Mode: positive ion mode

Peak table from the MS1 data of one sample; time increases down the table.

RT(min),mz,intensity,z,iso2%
1.89,152.053,5.2e1,-,-
1.89,308.574,3.0e1,-,-
1.89,242.551,1.8e1,-,-
1.90,289.969,6.1e1,-,-
1.90,213.979,2.3e1,-,-
1.91,247.130,4.3e1,-,-
1.91,219.045,1.8e1,-,-
1.92,189.120,3.9e1,-,-
1.92,221.088,2.4e1,-,-
1.93,170.042,5.8e1,-,-
1.94,142.048,2.2e1,-,-
1.95,169.012,3.5e1,-,-
1.98,260.159,6.0e1,-,-
1.98,308.080,1.4e1,-,-
1.99,121.065,3.2e1,-,-
2.00,219.132,4.6e1,-,-
2.01,141.954,3.7e1,-,-
2.01,128.950,2.9e1,-,-
2.01,649.196,1.7e1,-,-
2.04,116.069,4.4e1,-,-
2.04,186.950,1.4e1,-,-
2.06,186.075,2.0e1,-,-
2.09,128.946,2.8e1,-,-
2.10,239.096,3.3e1,-,-
2.10,143.115,1.7e1,-,-
2.11,261.144,4.8e1,-,-
2.11,171.112,1.5e1,-,-
2.11,246.142,1.7e1,-,-
2.11,221.089,1.4e1,-,-
2.12,141.958,5.1e1,-,-
2.16,145.046,1.3e1,-,-
2.17,478.108,3.7e1,-,-
2.18,307.072,1.8e1,-,-
2.18,369.058,1.3e1,-,-
2.20,574.122,2.1e1,-,-
2.22,175.083,2.0e1,-,-
2.23,307.068,1.4e1,-,-
2.24,150.058,3.5e1,-,-
2.27,141.956,4.6e1,-,-
2.27,160.073,2.9e1,-,-
2.27,113.963,4.5e1,-,-
2.27,145.930,1.5e1,-,-
2.28,151.096,2.2e1,-,-
2.28,158.002,2.0e1,-,-
2.31,253.115,2.3e1,-,-
2.31,166.081,1.4e1,-,-
2.31,109.024,1.4e1,-,-
2.31,374.192,1.4e1,-,-
2.32,128.950,3.5e1,-,-
2.33,388.212,4.4e1,-,-
2.33,375.179,1.7e1,-,-
2.33,114.970,1.5e1,-,-
2.33,102.089,1.3e1,-,-
2.36,179.046,2.7e1,-,-
2.37,141.959,5.2e1,-,-
2.37,139.044,1.4e1,-,-
2.38,215.138,3.3e1,-,-
2.38,158.957,6.7e1,-,-
2.38,293.100,1.5e1,-,-
2.40,186.955,1.8e1,-,-
2.40,145.926,1.3e1,-,-
2.41,113.964,5.2e1,-,-
2.41,179.050,3.0e1,-,-
2.41,128.948,3.0e1,-,-
2.41,318.168,2.7e1,-,-
2.41,111.018,1.9e1,-,-
2.43,305.117,4.3e1,-,-
2.44,362.168,1.8e1,-,-
2.45,169.047,3.7e1,-,-
2.46,118.090,1.3e1,-,-
2.47,215.131,2.1e1,-,-
2.48,158.000,2.5e1,-,-
2.48,390.194,1.5e1,-,-
2.49,288.183,2.6e1,-,-
2.49,286.173,3.9e1,-,-
2.49,434.154,2.9e1,-,-
2.49,139.077,1.4e1,-,-
2.50,452.166,2.3e1,-,-
2.51,116.070,2.8e1,-,-
2.52,219.964,4.0e1,-,-
2.52,438.191,1.3e1,-,-
2.53,180.081,2.7e1,-,-
2.55,103.052,4.9e1,-,-
2.55,482.193,2.1e1,-,-
2.55,389.203,1.6e1,-,-
2.56,107.047,3.2e1,-,-
2.57,745.349,3.9e1,-,-
2.57,186.958,1.3e1,-,-
2.60,137.061,5.4e1,-,-
2.60,434.152,4.5e1,-,-
2.60,114.973,1.7e1,-,-
2.61,158.960,7.3e1,-,-
2.62,368.092,6.4e1,1,-
2.62,281.101,1.9e1,-,-
2.63,128.952,4.0e1,-,-
2.63,317.178,3.6e1,-,-
2.63,295.123,3.0e1,-,-
2.66,422.146,2.0e1,-,-
2.66,227.100,4.7e1,-,-
2.66,137.023,2.5e1,-,-
2.67,195.123,2.0e1,-,-
2.68,123.044,3.5e1,-,-
2.68,128.947,2.7e1,-,-
2.68,114.968,1.3e1,-,-
2.69,141.956,4.5e1,-,-
2.69,449.214,2.0e1,1,-
2.71,308.083,7.4e1,-,-
2.71,202.107,5.0e1,-,-
2.73,128.952,3.6e1,-,-
2.73,290.166,3.0e1,-,-
2.73,132.099,2.4e1,-,-
2.73,120.074,1.5e1,-,-
2.74,201.119,3.2e1,-,-
2.75,279.130,6.2e1,-,-
2.75,111.019,1.8e1,-,-
2.77,246.141,5.2e1,-,-
2.77,157.998,2.3e1,-,-
2.77,247.123,1.8e1,-,-
2.77,158.081,2.5e1,-,-
2.78,405.158,2.0e1,-,-
2.79,308.090,7.4e1,-,-
2.79,259.040,4.8e1,-,-
2.79,516.216,2.7e1,-,-
2.81,322.203,1.9e1,-,-
2.82,102.092,1.6e1,-,-
2.82,145.928,1.4e1,-,-
2.82,130.011,1.3e1,-,-
2.84,346.192,2.0e1,-,-
2.85,159.029,4.8e1,-,-
2.86,132.101,5.1e1,-,-
2.86,330.992,2.2e1,-,-
2.86,254.080,2.0e1,-,-
2.87,158.001,2.7e1,-,-
2.88,143.116,2.0e1,-,-
2.90,288.192,2.4e1,-,-
2.91,186.955,2.6e1,-,-
2.91,179.127,2.1e1,-,-
2.92,185.165,1.8e1,-,-
2.93,130.966,4.5e1,-,-
2.94,328.194,1.8e1,-,-
2.95,168.065,2.9e1,-,-
2.96,332.209,3.5e1,-,-
2.99,113.964,5.5e1,-,-
2.99,205.045,2.1e1,-,-
3.05,128.951,4.4e1,-,-
3.05,115.966,1.5e1,-,-
3.08,468.162,1.8e1,-,-
3.10,434.154,1.7e1,-,-
3.10,116.066,1.5e1,-,-
3.15,332.175,2.7e1,-,-
3.17,116.066,2.0e1,-,-
3.17,288.191,1.4e1,-,-
3.20,263.143,3.8e1,-,-
3.21,303.140,2.5e1,-,-
3.23,353.075,5.5e1,-,-
3.23,158.004,2.7e1,-,-
3.24,249.073,5.4e1,-,-
3.24,483.034,4.9e1,-,-
3.24,207.064,3.9e1,-,-
3.24,442.011,1.7e1,-,-
3.26,237.121,6.4e1,-,-
3.26,405.186,1.5e1,-,-
3.26,392.187,1.3e1,-,-
3.28,102.012,1.3e1,-,-
3.31,494.156,6.3e1,-,-
3.31,420.130,1.6e1,-,-
3.32,277.114,5.7e1,-,-
3.32,756.178,4.1e1,-,-
3.32,141.956,3.6e1,-,-
3.33,436.146,1.5e1,-,-
3.34,265.150,3.0e1,-,-
3.34,419.105,3.0e1,-,-
3.34,186.952,2.0e1,-,-
3.35,757.197,5.6e1,-,-
3.35,604.170,4.1e1,-,-
3.35,111.019,2.3e1,-,-
3.35,573.243,1.3e1,-,-
3.37,141.958,4.1e1,-,-
3.37,447.188,1.3e1,-,-
3.41,600.150,1.4e1,-,-
3.42,551.900,2.8e1,-,-
3.42,259.105,2.5e1,-,-
3.42,115.070,1.9e1,-,-
3.42,556.245,1.4e1,-,-
3.43,130.966,4.6e1,-,-
3.43,339.103,3.4e1,-,-
3.43,102.093,1.3e1,-,-
3.44,444.195,3.4e1,-,-
3.44,382.185,1.8e1,-,-
3.45,147.041,2.9e1,-,-
3.45,503.198,2.1e1,-,-
3.45,418.207,1.8e1,-,-
3.46,259.111,1.8e1,-,-
3.46,261.127,1.5e1,-,-
3.48,787.218,5.3e1,1,-
3.48,130.009,1.3e1,-,-
3.48,113.963,6.0e1,-,-
3.48,613.111,1.5e1,-,-
3.49,111.017,2.5e1,-,-
3.49,441.132,1.3e1,-,-
